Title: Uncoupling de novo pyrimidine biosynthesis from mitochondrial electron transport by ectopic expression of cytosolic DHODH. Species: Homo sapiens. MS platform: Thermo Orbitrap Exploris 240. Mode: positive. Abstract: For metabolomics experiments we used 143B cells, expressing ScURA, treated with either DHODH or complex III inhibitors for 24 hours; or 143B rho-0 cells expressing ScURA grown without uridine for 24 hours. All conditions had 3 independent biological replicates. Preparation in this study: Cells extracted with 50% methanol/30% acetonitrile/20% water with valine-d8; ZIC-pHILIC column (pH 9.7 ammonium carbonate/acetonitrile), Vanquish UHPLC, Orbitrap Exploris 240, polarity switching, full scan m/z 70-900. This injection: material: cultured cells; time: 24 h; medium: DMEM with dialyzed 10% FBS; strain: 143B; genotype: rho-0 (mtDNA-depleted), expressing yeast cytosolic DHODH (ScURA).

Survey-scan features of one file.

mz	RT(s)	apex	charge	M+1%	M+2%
438.079	423	9.5e4	-	-	-
163.071	423	8.8e4	-	-	-
142.047	423	8.1e4	-	-	-
782.570	423	8.0e4	-	-	-
760.586	424	3.8e5	-	-	-
414.102	424	3.8e5	-	-	-
436.084	424	2.4e5	-	-	-
251.017	424	2.0e5	-	-	-
430.230	424	1.7e5	-	-	-
758.570	424	1.7e5	-	-	-
161.092	424	1.4e5	-	-	-
342.166	424	1.1e5	-	-	-
373.208	424	9.2e4	-	-	-
89.107	424	7.4e4	-	-	-
202.069	424	7.1e4	-	-	-
401.215	425	3.7e5	-	-	-
332.147	425	2.8e5	-	-	-
365.106	425	2.5e5	-	-	-
258.081	425	2.3e5	-	-	-
385.154	425	2.1e5	-	-	-
732.554	425	1.7e5	-	-	-
416.097	425	1.5e5	-	-	-
396.332	425	1.5e5	-	-	-
215.094	425	1.5e5	-	-	-
214.012	425	1.4e5	-	-	-
513.126	425	1.1e5	-	-	-
244.191	425	1.1e5	-	-	-
172.133	425	1.0e5	-	-	-
125.071	425	1.0e5	-	-	-
351.114	425	9.8e4	-	-	-
378.285	425	8.8e4	-	-	-
195.138	425	7.3e4	-	-	-
808.586	425	7.2e4	-	-	-
169.986	426	4.0e5	-	-	-
427.089	426	3.3e5	-	-	-
84.044	426	2.6e5	-	-	-
663.235	426	2.4e5	-	-	-
212.089	426	2.1e5	-	-	-
399.188	426	2.0e5	-	-	-
328.197	426	1.9e5	-	-	-
